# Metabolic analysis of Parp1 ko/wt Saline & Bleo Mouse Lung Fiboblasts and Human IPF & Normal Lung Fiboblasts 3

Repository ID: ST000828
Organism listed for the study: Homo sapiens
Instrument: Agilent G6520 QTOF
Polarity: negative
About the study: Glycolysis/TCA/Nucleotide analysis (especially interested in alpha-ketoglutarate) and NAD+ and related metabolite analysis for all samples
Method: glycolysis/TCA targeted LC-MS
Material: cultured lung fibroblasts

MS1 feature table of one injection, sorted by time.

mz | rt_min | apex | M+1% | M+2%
486.311 | 4.17 | 7.9e2 | - | -
487.318 | 4.17 | 7.9e2 | - | -
380.252 | 4.19 | 1.5e3 | - | -
343.235 | 4.19 | 1.3e3 | - | -
365.334 | 4.19 | 9.7e2 | - | -
409.272 | 4.19 | 8.5e2 | - | -
900.564 | 4.19 | 8.1e2 | - | -
574.452 | 4.19 | 7.6e2 | - | -
342.234 | 4.20 | 2.3e3 | - | -
325.203 | 4.20 | 1.7e3 | - | -
171.100 | 4.20 | 8.6e2 | - | -
447.255 | 4.20 | 7.7e2 | - | -
318.229 | 4.22 | 1.1e3 | - | -
259.243 | 4.24 | 1.5e3 | - | -
321.232 | 4.24 | 1.4e3 | - | -
796.021 | 4.25 | 1.3e3 | - | -
347.009 | 4.25 | 7.9e2 | - | -
381.245 | 4.25 | 7.6e2 | - | -
908.536 | 4.27 | 3.4e3 | - | -
315.226 | 4.27 | 3.3e3 | - | -
465.303 | 4.27 | 2.9e3 | - | -
378.086 | 4.27 | 1.1e3 | - | -
896.559 | 4.27 | 1.0e3 | - | -
999.023 | 4.27 | 9.1e2 | - | -
436.294 | 4.29 | 2.6e3 | - | -
299.258 | 4.29 | 1.8e3 | - | -
193.055 | 4.29 | 8.7e2 | - | -
129.089 | 4.29 | 7.5e2 | - | -
1008.003 | 4.30 | 1.1e3 | - | -
341.107 | 4.30 | 9.9e2 | - | -
872.681 | 4.30 | 8.0e2 | - | -
868.543 | 4.32 | 2.8e3 | - | -
895.556 | 4.32 | 1.7e3 | - | -
466.310 | 4.32 | 9.8e2 | - | -
880.503 | 4.32 | 8.6e2 | - | -
203.020 | 4.34 | 3.2e3 | - | -
268.235 | 4.34 | 2.5e3 | - | -
132.090 | 4.34 | 9.2e2 | - | -
460.296 | 4.35 | 1.8e3 | - | -
337.217 | 4.35 | 1.3e3 | - | -
627.497 | 4.35 | 7.8e2 | - | -
872.548 | 4.37 | 3.5e3 | 48 | 22
897.565 | 4.37 | 1.8e3 | 59 | 104
181.066 | 4.37 | 1.5e3 | - | -
845.557 | 4.37 | 1.0e3 | - | -
316.219 | 4.37 | 9.9e2 | - | -
873.692 | 4.37 | 9.0e2 | - | -
375.223 | 4.39 | 1.8e3 | - | -
481.288 | 4.39 | 1.4e3 | - | -
841.522 | 4.39 | 1.3e3 | 65 | -
817.512 | 4.39 | 7.9e2 | - | -
890.576 | 4.40 | 1.6e3 | - | -
171.138 | 4.40 | 1.4e3 | - | -
199.006 | 4.42 | 3.4e3 | 12 | -
337.226 | 4.42 | 1.8e3 | - | -
121.030 | 4.44 | 1.7e3 | - | -
879.501 | 4.44 | 1.3e3 | - | -
257.384 | 4.44 | 9.0e2 | - | -
845.545 | 4.45 | 1.4e3 | - | -
265.215 | 4.45 | 1.1e3 | - | -
271.228 | 4.47 | 2.6e3 | 21 | -
831.500 | 4.47 | 2.1e3 | 44 | -
291.211 | 4.47 | 1.5e3 | - | -
467.301 | 4.47 | 9.5e2 | - | -
847.545 | 4.49 | 9.2e2 | - | -
313.191 | 4.49 | 8.6e2 | - | -
298.248 | 4.49 | 7.6e2 | - | -
275.200 | 4.50 | 3.5e3 | 22 | -
297.249 | 4.50 | 2.7e3 | - | -
349.205 | 4.50 | 1.7e3 | - | -
241.075 | 4.50 | 1.6e3 | - | -
285.104 | 4.50 | 1.0e3 | - | -
311.156 | 4.52 | 3.3e3 | - | -
293.185 | 4.52 | 2.8e3 | - | -
399.254 | 4.52 | 2.2e3 | 43 | -
809.513 | 4.52 | 1.5e3 | 48 | -
188.014 | 4.52 | 1.4e3 | - | -
353.218 | 4.52 | 1.2e3 | - | -
268.066 | 4.52 | 1.1e3 | - | -
1174.220 | 4.52 | 9.7e2 | - | -
901.549 | 4.52 | 8.4e2 | - | -
805.486 | 4.52 | 7.8e2 | - | -
311.283 | 4.52 | 7.8e2 | - | -
363.213 | 4.54 | 8.4e2 | - | -
341.112 | 4.54 | 7.6e2 | - | -
434.283 | 4.55 | 1.1e3 | - | -
129.091 | 4.55 | 7.6e2 | - | -
229.204 | 4.57 | 1.6e3 | - | -
189.006 | 4.57 | 9.9e2 | - | -
379.205 | 4.59 | 2.0e3 | - | -
179.177 | 4.59 | 1.2e3 | - | -
340.223 | 4.59 | 8.5e2 | - | -
239.201 | 4.60 | 2.1e3 | - | -
381.211 | 4.60 | 1.9e3 | - | -
171.135 | 4.60 | 1.8e3 | - | -
383.230 | 4.60 | 1.4e3 | - | -
884.004 | 4.60 | 8.3e2 | - | -
128.067 | 4.60 | 8.1e2 | - | -
295.235 | 4.62 | 1.5e3 | - | -
325.207 | 4.62 | 1.2e3 | - | -
250.188 | 4.62 | 9.7e2 | - | -
472.188 | 4.64 | 1.4e3 | 30 | -
247.169 | 4.65 | 2.1e3 | - | -
121.035 | 4.65 | 1.2e3 | - | -
323.186 | 4.65 | 1.1e3 | - | -
793.522 | 4.67 | 2.3e3 | - | -
381.217 | 4.67 | 2.0e3 | - | -
240.079 | 4.67 | 1.7e3 | - | -
347.009 | 4.67 | 1.0e3 | - | -
341.107 | 4.67 | 9.6e2 | - | -
132.090 | 4.67 | 8.6e2 | - | -
447.134 | 4.67 | 7.8e2 | - | -
166.029 | 4.69 | 1.7e3 | - | -
499.289 | 4.69 | 1.1e3 | - | -
772.518 | 4.69 | 1.1e3 | - | -
535.301 | 4.69 | 9.8e2 | - | -
270.241 | 4.69 | 8.1e2 | - | -
150.934 | 4.69 | 8.0e2 | - | -
497.287 | 4.69 | 7.6e2 | - | -
480.310 | 4.69 | 7.5e2 | - | -
261.059 | 4.70 | 2.0e3 | - | -
407.263 | 4.70 | 1.4e3 | - | -
357.932 | 4.70 | 9.9e2 | - | -
151.051 | 4.70 | 8.7e2 | - | -
339.213 | 4.72 | 2.1e3 | - | -
497.282 | 4.72 | 8.9e2 | - | -
203.001 | 4.72 | 8.3e2 | - | -
359.225 | 4.74 | 1.5e3 | - | -
235.178 | 4.74 | 9.4e2 | - | -
193.055 | 4.75 | 1.5e3 | - | -
381.215 | 4.75 | 1.3e3 | - | -
219.140 | 4.75 | 7.6e2 | - | -
361.238 | 4.77 | 9.7e2 | - | -
465.308 | 4.77 | 7.5e2 | - | -
208.107 | 4.79 | 1.3e3 | - | -
1008.006 | 4.79 | 9.4e2 | - | -
256.380 | 4.79 | 7.5e2 | - | -
167.106 | 4.80 | 2.1e3 | - | -
359.220 | 4.80 | 1.6e3 | - | -
241.081 | 4.80 | 1.1e3 | - | -
221.064 | 4.80 | 9.0e2 | - | -
269.236 | 4.82 | 3.1e3 | - | -
358.210 | 4.82 | 1.8e3 | - | -
530.268 | 4.82 | 1.2e3 | - | -
353.188 | 4.84 | 2.3e3 | 36 | -
211.169 | 4.84 | 1.5e3 | - | -
239.198 | 4.84 | 1.1e3 | - | -
768.527 | 4.84 | 1.0e3 | - | -
143.106 | 4.85 | 1.2e3 | - | -
505.255 | 4.85 | 1.2e3 | - | -
240.080 | 4.87 | 2.6e3 | - | -
114.030 | 4.87 | 1.9e3 | - | -
378.090 | 4.87 | 9.8e2 | - | -
221.015 | 4.87 | 8.4e2 | - | -
554.343 | 4.87 | 8.0e2 | - | -
363.228 | 4.87 | 7.6e2 | - | -
285.100 | 4.89 | 2.1e3 | - | -
323.041 | 4.89 | 9.1e2 | - | -
322.046 | 4.90 | 2.1e3 | - | -
214.188 | 4.90 | 1.5e3 | - | -
336.226 | 4.90 | 9.1e2 | - | -
123.044 | 4.90 | 7.7e2 | - | -
379.242 | 4.92 | 1.8e3 | - | -
361.240 | 4.92 | 9.3e2 | - | -
223.023 | 4.92 | 8.6e2 | - | -
790.561 | 4.92 | 8.0e2 | - | -
482.259 | 4.94 | 2.4e3 | - | -
339.209 | 4.94 | 1.9e3 | - | -
228.079 | 4.94 | 1.1e3 | - | -
221.065 | 4.94 | 1.0e3 | - | -
235.180 | 4.94 | 1.0e3 | - | -
171.056 | 4.94 | 8.6e2 | - | -
243.071 | 4.95 | 2.2e3 | - | -
121.032 | 4.95 | 1.4e3 | - | -
706.634 | 4.95 | 1.2e3 | - | -
187.006 | 4.95 | 9.9e2 | - | -
357.929 | 4.95 | 8.5e2 | - | -
177.040 | 4.95 | 8.4e2 | - | -
335.223 | 4.97 | 3.1e3 | - | -
379.082 | 4.97 | 2.7e3 | - | -
769.506 | 4.97 | 1.7e3 | - | -
309.277 | 4.97 | 1.6e3 | - | -
740.374 | 4.97 | 1.2e3 | 41 | -
150.042 | 4.97 | 1.1e3 | - | -
235.176 | 4.97 | 1.1e3 | - | -
776.550 | 4.97 | 8.0e2 | - | -
237.150 | 4.99 | 2.0e3 | - | -
539.138 | 4.99 | 1.8e3 | - | -
309.173 | 4.99 | 1.7e3 | - | -
242.176 | 4.99 | 1.3e3 | - | -
332.261 | 4.99 | 1.1e3 | - | -
300.260 | 4.99 | 9.8e2 | - | -
541.138 | 4.99 | 8.1e2 | - | -
472.179 | 5.00 | 1.8e3 | - | -
584.244 | 5.00 | 1.4e3 | - | -
339.213 | 5.00 | 1.4e3 | - | -
228.082 | 5.02 | 1.2e3 | - | -
414.135 | 5.02 | 1.1e3 | - | -
223.020 | 5.02 | 9.7e2 | - | -
315.201 | 5.02 | 9.3e2 | - | -
